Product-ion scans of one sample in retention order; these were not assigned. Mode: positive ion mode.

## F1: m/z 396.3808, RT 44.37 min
{(379.388,21) (378.446,100) (351.428,2) (350.281,1) (340.304,7) (339.246,3) (338.415,17) (336.262,1) (322.378,1) (129.051,12) (111.093,7)}

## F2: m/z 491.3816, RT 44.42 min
{(482.751,4) (474.417,7) (473.500,100) (472.530,9) (463.455,10) (461.472,7) (455.504,11) (445.496,6) (435.310,6) (433.512,10) (431.452,17) (349.323,3) (151.194,4) (123.037,4)}

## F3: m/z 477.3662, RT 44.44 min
{(460.389,10) (459.519,100) (458.508,8) (445.542,3) (441.483,6) (421.438,14) (420.652,5) (419.458,7) (418.487,4) (401.165,2) (375.327,2) (308.384,7) (191.246,2) (151.095,3)}

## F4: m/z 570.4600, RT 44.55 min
{(570.462,48) (451.432,2) (395.370,5) (370.358,29) (369.355,100) (368.352,42) (330.326,1) (329.323,7) (328.321,4) (312.297,7) (311.293,5) (241.143,2) (124.120,17) (123.117,42)}

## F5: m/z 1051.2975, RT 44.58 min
{(1033.894,75) (1033.148,44) (1019.130,68) (1017.860,86) (1015.637,47) (1000.682,63) (991.505,90) (966.878,100) (939.785,67) (911.750,52) (859.591,39) (791.639,65) (707.717,49) (530.493,41)}

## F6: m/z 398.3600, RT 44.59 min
{(381.434,13) (362.356,2) (357.037,3) (356.391,45) (353.289,1) (352.430,6) (351.432,5) (339.415,4) (338.380,3) (310.353,1) (146.095,100)}

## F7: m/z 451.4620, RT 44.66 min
{(434.460,9) (433.488,100) (432.498,5) (419.448,15) (415.402,9) (395.365,39) (378.421,14) (377.379,5) (323.320,11) (155.146,21) (151.119,5) (140.123,29) (123.076,16) (99.091,26)}

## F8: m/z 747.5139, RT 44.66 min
{(554.838,1) (465.232,6) (463.218,16) (273.829,1) (251.099,1) (242.767,1) (185.076,13) (184.073,100) (142.947,4) (125.000,4) (124.938,4) (120.965,1) (98.108,1) (95.085,2)}

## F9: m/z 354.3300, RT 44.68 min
{(336.334,2) (322.310,5) (312.325,11) (296.294,89) (280.299,3) (175.132,2) (163.132,5) (123.116,2) (119.070,6) (111.117,3) (109.101,4) (103.075,100) (97.101,4) (95.085,4)}

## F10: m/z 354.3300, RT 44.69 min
{(337.304,23) (336.410,13) (335.404,5) (318.377,2) (297.226,4) (296.340,100) (295.356,64) (277.348,12) (175.091,32) (125.122,2) (123.068,3) (111.123,3) (103.081,58) (97.080,5)}

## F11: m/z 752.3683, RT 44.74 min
{(709.432,4) (622.333,3) (611.460,9) (590.123,3) (569.457,6) (404.791,3) (257.784,2) (227.200,19) (185.077,8) (184.073,100) (146.981,8) (120.966,3) (115.075,9) (106.907,3)}

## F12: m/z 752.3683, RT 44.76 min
{(735.359,53) (734.361,100) (717.143,28) (709.689,32) (694.622,17) (693.715,61) (691.671,17) (653.658,24) (629.582,21) (622.598,27) (612.600,16) (611.716,31) (569.368,19) (184.022,33)}

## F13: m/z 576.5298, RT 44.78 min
{(559.594,4) (558.557,10) (557.685,3) (518.557,3) (517.520,2) (516.471,1) (465.451,11) (464.462,100) (463.483,2) (421.512,14) (352.297,13) (335.247,2) (309.292,8) (197.128,2)}

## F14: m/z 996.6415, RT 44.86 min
{(979.990,5) (978.790,100) (938.689,6) (912.008,8) (856.764,5) (834.740,16) (820.726,4) (816.689,17) (792.547,4) (654.611,14) (510.613,9) (492.595,32) (309.219,4) (264.178,6)}

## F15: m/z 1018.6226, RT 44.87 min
{(857.750,18) (856.771,100)}

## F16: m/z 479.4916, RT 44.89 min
{(462.527,13) (461.471,32) (460.495,4) (447.493,1) (434.504,8) (433.527,2) (423.401,9) (421.468,2) (419.421,3) (417.422,1) (367.364,1) (140.062,100) (123.043,1)}

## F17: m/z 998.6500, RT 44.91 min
{(981.927,28) (980.857,100) (969.319,11) (964.857,8) (963.955,10) (913.744,17) (905.045,6) (878.670,20) (864.483,14) (836.717,11) (835.987,9) (801.252,9) (732.697,7) (493.658,22)}

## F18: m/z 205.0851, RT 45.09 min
{(188.165,24) (164.020,11) (161.201,16) (149.162,100) (148.079,31) (146.830,18) (135.140,10) (131.134,2) (114.987,4) (97.098,3) (95.120,19)}

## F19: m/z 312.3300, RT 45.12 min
{(295.350,35) (294.192,100) (277.220,13) (276.315,25) (265.246,7) (220.270,9) (216.139,8) (182.201,13) (178.219,11) (149.123,8) (138.153,11) (137.160,13) (124.028,11) (122.077,10)}

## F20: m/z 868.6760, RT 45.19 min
{(851.766,5) (850.979,2) (809.788,1) (783.804,1) (683.739,1) (387.401,4) (359.293,5) (299.205,2) (271.212,3) (255.815,7) (255.199,100) (227.188,76)}

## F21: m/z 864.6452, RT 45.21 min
{(847.671,25) (846.674,4) (805.904,1) (805.297,1) (722.550,1) (559.425,1) (515.508,3) (487.325,4) (485.327,1) (256.023,3) (255.181,100) (227.795,3) (227.125,68)}

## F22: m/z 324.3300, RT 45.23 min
{(307.341,34) (306.342,100) (305.372,21) (297.200,9) (296.371,59) (293.201,8) (278.302,8) (267.315,12) (265.291,14) (264.271,18) (240.303,8) (239.258,8) (224.183,9) (184.233,12)}

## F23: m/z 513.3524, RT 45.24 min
{(513.346,11) (457.285,79) (401.223,100) (345.161,8)}

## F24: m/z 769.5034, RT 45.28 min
{(751.622,15) (710.684,1) (628.636,3) (460.201,1) (459.275,98) (457.255,11) (441.359,1) (433.196,8) (431.262,100) (413.248,2) (361.309,2) (339.264,4) (333.288,2) (311.229,4)}

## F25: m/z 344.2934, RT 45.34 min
{(329.359,45) (328.325,5) (327.310,100) (326.290,46) (325.403,14) (309.327,8) (298.220,8) (286.342,22) (285.092,5) (244.171,6) (213.238,5) (204.208,5)}

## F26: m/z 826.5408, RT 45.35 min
{(808.698,100) (808.021,10) (792.807,16) (768.823,17) (767.747,26) (741.547,13) (739.670,17) (738.614,12) (726.766,12) (724.909,7) (714.563,17) (641.731,33) (314.378,12) (184.041,43)}

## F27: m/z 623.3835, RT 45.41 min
{(623.387,2) (567.321,25) (511.259,100) (455.196,57) (399.134,9)}

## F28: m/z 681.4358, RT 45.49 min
{(663.594,83) (662.669,33) (625.589,43) (623.688,20) (621.513,18) (607.584,16) (569.540,70) (425.333,16) (424.352,100) (423.372,36) (363.204,15) (341.323,23) (340.375,31) (184.047,30)}

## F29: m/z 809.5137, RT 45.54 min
{(724.490,8) (665.415,10) (626.525,10) (541.420,18) (519.436,8) (403.491,6) (311.290,10) (283.262,12) (255.230,18) (227.198,9) (185.077,11) (184.072,100) (146.981,18) (115.075,16)}

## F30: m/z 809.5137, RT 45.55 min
{(800.842,39) (792.591,18) (791.646,34) (774.388,19) (751.809,11) (750.660,65) (749.755,33) (724.635,100) (624.530,11) (453.260,11) (283.336,20) (256.214,12) (227.245,10) (184.095,17)}

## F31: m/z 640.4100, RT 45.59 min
{(629.327,8) (623.622,100) (622.607,97) (621.515,9) (608.584,8) (596.784,9) (584.496,34) (582.618,40) (580.638,18) (550.802,13) (542.658,16) (510.665,9) (508.506,11) (326.404,9)}

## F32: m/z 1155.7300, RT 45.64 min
{(1138.743,46) (1137.804,100) (1120.344,77) (1097.747,52) (1043.982,33) (998.734,53) (955.554,31) (853.600,44) (833.632,42) (821.993,53) (803.780,40) (546.393,55) (495.374,37) (320.277,31)}

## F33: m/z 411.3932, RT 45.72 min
{(394.386,8) (393.441,70) (392.477,25) (383.422,9) (355.294,27) (282.301,8) (243.151,18) (200.121,33) (185.103,53) (171.088,55) (153.109,13) (127.059,7) (115.044,100) (98.038,7)}

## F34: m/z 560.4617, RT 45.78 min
{(543.521,10) (542.530,32) (541.665,9) (503.690,6) (501.717,6) (500.549,24) (486.537,44) (449.429,7) (448.377,97) (389.439,9) (364.236,7) (363.364,100) (251.237,14) (138.120,10)}

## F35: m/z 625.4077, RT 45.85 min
{(607.492,100) (569.448,13) (568.482,2) (533.432,42) (517.466,38) (515.464,31) (503.493,8) (411.376,9) (393.368,2) (387.270,7) (341.170,8) (251.094,12) (249.101,3) (201.080,5)}

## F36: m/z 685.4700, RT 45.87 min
{(668.603,14) (667.666,46) (666.723,9) (629.589,10) (626.547,87) (625.342,25) (599.638,14) (522.619,11) (430.132,100) (429.071,60) (356.128,19) (355.219,14) (342.185,11) (341.063,13)}

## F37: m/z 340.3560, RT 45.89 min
{(340.356,100) (298.310,1) (283.262,18) (116.107,1) (102.091,13) (97.101,1) (95.085,1)}

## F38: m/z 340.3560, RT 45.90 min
{(323.274,7) (322.313,24) (305.315,3) (284.342,4) (283.267,100) (280.253,2) (265.327,3) (212.159,2) (178.000,1) (109.112,2) (102.078,10) (97.071,2) (84.085,2) (74.109,3)}

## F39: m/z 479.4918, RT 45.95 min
{(462.531,9) (461.504,63) (460.508,32) (443.526,5) (433.493,8) (432.489,3) (423.380,13) (421.427,3) (419.471,5) (405.465,25) (404.400,17) (243.302,5) (140.123,100) (123.080,4)}

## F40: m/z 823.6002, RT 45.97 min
{(823.601,36) (705.575,3) (623.497,33) (422.398,3) (402.211,9) (366.335,6) (340.320,100) (324.216,4) (284.185,19) (283.262,5) (202.107,11) (184.073,3) (166.158,3) (123.116,13)}

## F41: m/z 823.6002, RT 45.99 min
{(805.708,4) (723.678,17) (705.798,18) (681.498,2) (649.746,3) (624.485,2) (623.626,100) (583.688,3) (567.546,9) (402.251,17) (366.345,3) (340.360,61) (284.188,17) (283.306,7)}

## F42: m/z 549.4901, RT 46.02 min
{(531.687,19) (493.515,6) (475.664,18) (293.283,13) (239.229,60) (237.261,100) (221.223,6) (219.228,21) (151.153,7) (149.109,9) (137.119,12) (135.112,12) (123.155,15) (121.143,7)}

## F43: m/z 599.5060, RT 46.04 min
{(582.523,5) (581.573,18) (580.629,6) (543.450,5) (541.631,2) (525.492,3) (487.552,3) (340.128,3) (339.287,100) (337.282,4) (317.229,2) (311.277,7) (243.190,4) (227.269,2)}

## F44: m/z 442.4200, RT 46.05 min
{(442.414,100) (386.352,2) (385.349,1) (342.326,20) (341.323,18) (340.320,5) (302.295,5) (301.292,8) (300.289,3) (285.269,3) (284.266,5) (283.262,2) (124.120,1) (123.116,1)}

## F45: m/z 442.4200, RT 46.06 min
{(424.463,6) (386.467,7) (385.435,12) (384.400,2) (342.389,81) (341.385,100) (340.383,29) (302.321,12) (301.318,25) (300.334,13) (285.298,8) (284.299,15) (283.319,5)}

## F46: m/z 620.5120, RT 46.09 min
{(603.565,12) (602.580,9) (564.514,1) (560.563,1) (255.271,11) (227.847,10) (227.186,100) (199.181,6)}

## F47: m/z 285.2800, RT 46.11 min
{(222.967,100) (160.976,73) (102.091,81)}

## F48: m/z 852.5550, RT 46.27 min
{(834.897,93) (817.745,17) (816.836,35) (794.867,32) (793.738,47) (792.778,27) (766.810,24) (765.776,79) (763.811,15) (597.369,57) (575.713,31) (287.128,100) (255.116,16) (184.216,20)}

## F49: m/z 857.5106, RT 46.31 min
{(839.865,1) (621.565,1) (615.701,7) (598.370,2) (597.623,53) (575.625,44) (283.088,100) (265.106,3)}

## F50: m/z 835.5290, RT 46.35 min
{(835.532,100) (817.765,52) (777.804,15) (776.865,48) (775.698,14) (750.702,49) (748.823,41) (748.098,15) (697.686,18) (575.698,39) (553.471,16) (499.396,24) (481.405,15) (473.093,12)}

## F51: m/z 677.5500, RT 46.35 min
{(186.077,11) (185.076,29) (184.073,100) (124.999,2)}

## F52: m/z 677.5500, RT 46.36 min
{(659.691,14) (658.726,5) (621.562,1) (186.025,12) (185.027,31) (184.043,100)}

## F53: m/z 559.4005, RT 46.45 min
{(542.470,22) (541.537,100) (540.589,20) (524.440,4) (523.577,9) (513.597,4) (503.590,26) (502.723,64) (501.562,24) (485.483,5) (484.654,3) (461.560,4) (447.493,4) (403.274,4)}

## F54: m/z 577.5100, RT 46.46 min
{(559.582,47) (502.661,49) (464.511,19) (322.294,53) (321.311,42) (266.258,97) (265.275,100) (248.276,21) (247.277,24) (238.220,76) (237.208,76) (219.184,19) (149.146,17) (135.088,21)}

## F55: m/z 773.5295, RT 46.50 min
{(756.752,22) (755.673,100) (737.719,16) (715.728,20) (714.533,74) (713.398,14) (675.803,16) (654.592,31) (601.595,13) (475.390,31) (416.324,20) (339.331,89) (337.355,66) (184.037,43)}

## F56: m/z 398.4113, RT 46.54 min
{(380.387,100) (368.387,74) (352.357,6) (352.312,6) (350.377,10) (342.227,14) (338.341,16) (300.325,7) (286.310,4) (268.299,9) (213.055,4) (109.101,5) (102.091,9) (97.101,7)}

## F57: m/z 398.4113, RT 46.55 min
{(381.415,37) (380.448,100) (369.424,2) (366.433,4) (353.430,18) (351.374,1) (342.340,30) (341.398,6) (340.385,2) (309.313,1) (299.277,7) (272.252,2) (128.123,2) (113.128,2)}

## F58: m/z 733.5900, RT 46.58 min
{(716.596,16) (715.620,24) (678.632,5) (675.523,33) (671.320,5) (657.540,9) (619.600,5) (592.680,39) (591.958,6) (548.534,23) (341.405,10) (309.289,11) (185.020,15) (184.035,100)}

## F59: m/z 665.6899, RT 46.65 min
{(648.564,5) (647.699,20) (633.654,3) (630.737,8) (609.518,48) (608.596,10) (607.673,6) (605.524,8) (553.502,6) (552.473,3) (541.585,5) (341.225,3) (340.381,100) (227.265,5)}

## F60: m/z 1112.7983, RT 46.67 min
{(283.262,100) (255.231,25) (227.200,96) (155.070,2) (133.085,2) (111.044,2) (99.044,2)}

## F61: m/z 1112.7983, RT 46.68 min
{(1095.927,20) (1094.919,3) (913.913,1) (543.473,2) (487.492,2) (415.428,3) (371.393,1) (359.358,2) (327.317,2) (284.147,3) (283.259,100) (271.326,2) (255.224,14) (227.214,21)}

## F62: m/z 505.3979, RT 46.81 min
{(496.942,3) (488.536,5) (487.492,100) (473.573,4) (469.509,10) (459.538,7) (449.346,75) (448.374,21) (447.462,10) (445.528,7) (431.470,5) (393.333,3) (377.388,3) (299.313,3)}

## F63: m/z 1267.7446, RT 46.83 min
{(1065.902,13) (1064.887,76) (903.755,15) (902.820,100) (730.482,8)}

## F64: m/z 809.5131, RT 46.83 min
{(668.517,5) (665.408,6) (626.525,7) (550.431,5) (541.425,12) (466.874,4) (464.202,5) (459.935,5) (272.990,5) (185.076,11) (184.073,100) (150.170,4) (146.981,12) (124.112,11)}

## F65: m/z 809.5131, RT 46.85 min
{(800.765,14) (791.776,82) (773.867,10) (751.645,16) (750.702,100) (749.809,21) (735.622,13) (724.608,98) (698.758,9) (697.745,15) (668.673,22) (626.738,25) (624.699,15) (600.633,10)}

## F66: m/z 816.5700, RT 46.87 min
{(714.371,3) (638.453,4) (514.449,5) (492.475,6) (476.482,4) (474.467,3) (282.278,5) (264.268,81) (252.267,10) (236.234,6) (185.076,9) (184.073,100) (133.086,6) (106.910,3)}

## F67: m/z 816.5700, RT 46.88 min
{(799.719,26) (798.690,50) (782.510,15) (780.748,7) (756.504,8) (704.719,7) (697.668,14) (631.707,100) (492.517,43) (474.537,37) (463.283,45) (461.231,52) (264.252,38) (184.080,18)}

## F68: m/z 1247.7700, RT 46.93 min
{(1216.210,15) (1210.086,25) (1134.041,25) (1089.154,18) (1044.903,22) (956.923,22) (920.595,29) (886.389,44) (883.843,25) (882.817,100) (877.623,21) (718.733,19) (655.336,29) (283.265,41)}

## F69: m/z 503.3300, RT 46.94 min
{(503.326,48) (475.296,2) (447.265,100) (446.288,7) (419.233,24) (391.202,6) (385.421,1) (363.170,4) (233.117,1) (140.143,2)}

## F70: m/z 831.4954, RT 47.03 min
{(813.802,4) (813.149,1) (773.511,2) (669.431,1) (646.685,2) (589.594,6) (576.525,2) (575.404,2) (571.574,58) (549.582,31) (313.319,2) (283.870,2) (283.031,100) (265.029,2)}

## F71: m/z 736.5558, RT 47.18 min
{(681.913,4) (551.492,20) (549.484,5) (512.400,4) (444.055,4) (418.375,4) (329.685,4) (186.076,7) (185.076,12) (184.073,100) (178.198,4) (167.072,5) (158.915,4) (117.985,4)}

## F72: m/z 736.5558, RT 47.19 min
{(719.670,6) (718.575,14) (701.831,3) (693.028,3) (678.690,26) (677.509,6) (676.546,3) (660.596,4) (552.537,3) (551.596,100) (550.569,18) (549.591,12) (390.336,6) (184.064,4)}

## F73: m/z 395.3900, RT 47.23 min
{(377.412,100) (376.427,17) (359.394,42) (339.311,7) (233.292,7) (191.181,19) (151.111,8) (149.080,16) (137.084,7) (125.112,9) (123.086,10) (111.108,16) (109.054,11) (97.105,8)}

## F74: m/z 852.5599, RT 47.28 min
{(835.576,20) (834.692,100) (834.069,14) (816.667,13) (794.824,55) (793.645,47) (792.685,18) (791.551,18) (765.679,27) (739.446,15) (723.231,33) (697.780,15) (583.662,13) (287.034,46)}

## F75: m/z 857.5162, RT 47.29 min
{(839.824,1) (615.626,8) (598.498,2) (597.602,64) (575.621,43) (501.285,2) (283.687,8) (283.023,100) (265.027,2)}

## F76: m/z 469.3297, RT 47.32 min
{(452.387,43) (451.488,89) (450.549,53) (427.419,17) (409.424,27) (340.406,15) (329.192,49) (216.126,16) (185.183,14) (184.142,73) (183.144,100) (169.198,14) (139.033,20) (138.108,49)}

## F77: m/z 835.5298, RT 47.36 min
{(818.818,8) (817.603,52) (777.604,7) (776.812,26) (750.535,33) (748.684,14) (700.673,6) (575.656,11) (499.268,7) (497.306,100) (479.317,81) (475.247,28) (309.204,9) (281.245,8)}

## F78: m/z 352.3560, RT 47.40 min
{(334.310,49) (321.357,83) (303.345,100) (296.307,76) (268.274,85) (254.258,66) (240.258,79) (226.239,64) (212.179,53) (198.199,40) (184.205,46) (170.128,41) (142.101,25) (128.098,18)}

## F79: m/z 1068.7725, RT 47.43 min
{(283.262,100) (255.231,86) (227.200,92) (155.070,2) (133.085,2) (125.059,1) (111.044,3) (99.044,3)}

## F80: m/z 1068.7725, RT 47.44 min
{(1051.887,15) (1050.592,2) (587.641,2) (559.504,2) (531.496,1) (487.406,1) (415.383,2) (387.202,2) (309.385,1) (299.366,2) (284.102,3) (283.265,100) (255.262,49) (227.181,33)}

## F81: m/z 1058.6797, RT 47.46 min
{(1041.949,21) (1040.826,22) (1028.724,6) (896.829,35) (837.804,10) (804.283,7) (803.428,7) (734.751,40) (733.656,6) (725.620,6) (629.548,5) (572.605,100) (554.678,34) (309.336,12)}

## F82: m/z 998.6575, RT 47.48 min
{(981.695,8) (980.597,20) (963.757,7) (951.970,3) (940.761,8) (879.588,16) (842.580,5) (836.768,50) (835.656,5) (700.398,3) (674.647,29) (513.475,7) (512.546,100) (494.599,25)}

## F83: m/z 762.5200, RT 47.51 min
{(745.696,1) (744.753,6) (743.606,1) (702.603,2) (621.499,2) (607.563,3) (578.453,2) (577.601,100) (576.620,19) (575.671,11) (476.359,3) (475.427,2) (185.084,3) (184.059,15)}

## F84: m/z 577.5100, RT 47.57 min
{(559.640,15) (341.349,22) (340.335,100) (339.339,68) (321.271,8) (320.286,20) (319.315,13) (266.272,11) (265.249,15) (264.250,13) (263.244,8) (239.238,11) (238.221,10) (237.224,14)}

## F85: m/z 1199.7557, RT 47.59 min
{(1199.768,59) (1182.108,100) (1126.123,89) (1083.948,42) (1063.873,32) (1024.228,46) (880.787,31) (879.688,99) (873.738,99) (843.636,44) (650.463,27) (607.293,70) (407.202,28) (287.029,27)}

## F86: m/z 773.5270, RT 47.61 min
{(756.778,18) (755.724,100) (754.918,12) (737.637,30) (715.716,17) (714.694,32) (713.626,17) (675.710,16) (660.592,21) (601.654,24) (588.653,23) (339.411,17) (337.363,13) (184.101,20)}

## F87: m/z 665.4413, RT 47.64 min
{(648.677,13) (647.718,30) (646.891,16) (630.764,8) (609.584,100) (608.678,29) (607.608,54) (606.822,10) (605.708,8) (553.647,14) (549.632,7) (533.692,6) (465.569,6) (399.372,5)}

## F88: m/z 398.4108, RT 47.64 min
{(380.387,100) (368.387,28) (356.387,29) (354.373,8) (338.375,8) (324.360,20) (324.324,5) (310.309,6) (300.325,10) (284.330,7) (282.314,43) (216.235,3) (109.101,3) (97.065,5)}

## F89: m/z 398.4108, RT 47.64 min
{(381.417,10) (380.449,100) (368.457,10) (356.431,5) (342.347,2) (339.405,1) (284.341,6) (283.232,2) (97.102,2)}

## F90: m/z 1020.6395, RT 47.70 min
{(859.814,35) (858.736,100)}

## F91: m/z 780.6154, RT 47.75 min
{(763.651,4) (762.519,9) (721.503,2) (639.634,3) (638.443,4) (608.525,2) (607.469,2) (387.354,2) (359.278,2) (299.236,2) (271.229,1) (256.054,3) (255.208,100) (227.200,78)}

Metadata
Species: Homo sapiens
Instrument: LTQ Orbitrap Velos
Material: primary human airway epithelial cells
Treatment: mock infection
Method: lipidomics LC-MS/MS positive mode, HSS T3 column, LTQ Orbitrap Velos
Time: 36 h
Dataset: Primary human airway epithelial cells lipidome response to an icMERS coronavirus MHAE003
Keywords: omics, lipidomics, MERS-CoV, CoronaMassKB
